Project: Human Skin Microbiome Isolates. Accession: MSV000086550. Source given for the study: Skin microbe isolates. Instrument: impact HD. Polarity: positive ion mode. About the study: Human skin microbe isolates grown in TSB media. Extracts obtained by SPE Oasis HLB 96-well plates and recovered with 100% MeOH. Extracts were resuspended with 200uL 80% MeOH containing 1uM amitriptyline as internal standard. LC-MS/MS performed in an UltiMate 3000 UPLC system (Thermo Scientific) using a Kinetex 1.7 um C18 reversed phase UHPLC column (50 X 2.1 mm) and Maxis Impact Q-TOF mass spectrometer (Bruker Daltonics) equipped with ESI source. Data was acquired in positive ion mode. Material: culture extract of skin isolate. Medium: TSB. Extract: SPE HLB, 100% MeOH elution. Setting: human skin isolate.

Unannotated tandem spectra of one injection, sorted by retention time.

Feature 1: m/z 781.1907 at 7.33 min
#mass/charge	Rel. Int.
184.0557	6
223.0486	9
225.0254	6
286.9943	8
299.0526	6
300.0486	10
355.0638	13
356.0661	11
357.0579	18
358.0656	7
359.0161	5
360.0131	8
372.0999	6
432.0845	5
523.4695	15
524.4736	8
725.4418	23
779.5207	9
781.1909	100

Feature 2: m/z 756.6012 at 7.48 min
#mass/charge	Rel. Int.
133.0765	3
194.9826	4
198.9572	4
247.2281	4
259.2294	21
276.2560	100
277.2593	24
294.2678	15
300.2780	25
338.2924	4
366.3322	6
378.3286	6
396.3385	12
397.3380	3
546.5271	3
558.5231	29
559.5286	9
560.5317	8
576.5364	16
577.5370	8
738.5918	7
754.4758	4

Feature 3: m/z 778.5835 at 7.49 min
#mass/charge	Rel. Int.
198.9567	1
225.0275	1
299.0466	1
348.2785	1
355.0602	1
357.0591	1
371.0941	1
429.0876	1
598.5132	1
778.5838	100

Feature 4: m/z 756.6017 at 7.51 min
#mass/charge	Rel. Int.
247.2268	5
259.2290	18
260.2308	4
276.2559	100
277.2587	26
294.2678	10
295.2724	3
300.2786	17
301.2817	6
338.2956	3
366.3285	7
396.3407	16
397.3434	5
546.5208	4
558.5225	27
559.5250	11
560.5347	9
561.5422	5
576.5353	13
577.5383	6
738.5919	8
739.5908	6

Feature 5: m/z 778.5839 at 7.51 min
#mass/charge	Rel. Int.
496.3203	1
598.5170	1
778.5843	100

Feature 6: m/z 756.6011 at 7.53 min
#mass/charge	Rel. Int.
194.9842	4
247.2261	5
259.2278	15
260.2369	4
276.2560	100
277.2587	22
294.2694	11
300.2779	17
338.2944	4
366.3285	6
378.3281	4
396.3400	13
397.3451	4
558.5238	26
559.5275	13
560.5336	7
561.5474	4
576.5316	12
577.5404	6
712.3840	4
738.5919	7
739.5954	5

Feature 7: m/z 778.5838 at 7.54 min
#mass/charge	Rel. Int.
285.0009	1
355.0543	1
776.5118	1
778.5832	100

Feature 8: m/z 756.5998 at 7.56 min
#mass/charge	Rel. Int.
133.0780	5
194.9852	6
198.9538	7
247.2273	5
259.2282	15
260.2335	5
276.2557	100
277.2595	20
294.2655	13
300.2778	17
366.3231	5
396.3435	14
558.5215	23
559.5212	17
560.5361	10
576.5371	20
577.5359	9
712.3821	13
738.5884	8
739.5811	8
753.4640	8
754.4797	7

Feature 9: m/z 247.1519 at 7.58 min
#mass/charge	Rel. Int.
83.0293	3
107.0330	11
120.0550	3
124.0611	100
125.0638	6
148.0633	33
154.0514	5
165.0926	8

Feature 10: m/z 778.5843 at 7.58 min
#mass/charge	Rel. Int.
223.0436	1
348.2783	1
371.0873	1
429.0811	1
598.5148	1
725.4366	1
776.6201	1
778.5825	100

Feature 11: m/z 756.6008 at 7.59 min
#mass/charge	Rel. Int.
247.2263	5
259.2278	17
276.2557	100
277.2597	16
294.2665	10
300.2776	23
301.2797	3
366.3300	5
378.3303	5
396.3398	14
558.5204	22
559.5211	9
560.5400	6
561.5402	3
576.5327	16
577.5378	6
712.3788	6
713.3842	4
738.5889	6
739.5903	3
753.4741	6
754.4808	3

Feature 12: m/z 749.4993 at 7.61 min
#mass/charge	Rel. Int.
194.9835	2
198.9558	4
284.2628	1
353.1490	44
354.1498	8
355.1493	1
575.4635	2
579.4571	4
580.4583	2
693.3411	1
709.3804	53
710.3837	15
711.3825	17
712.3860	6
713.3840	2
749.4976	100
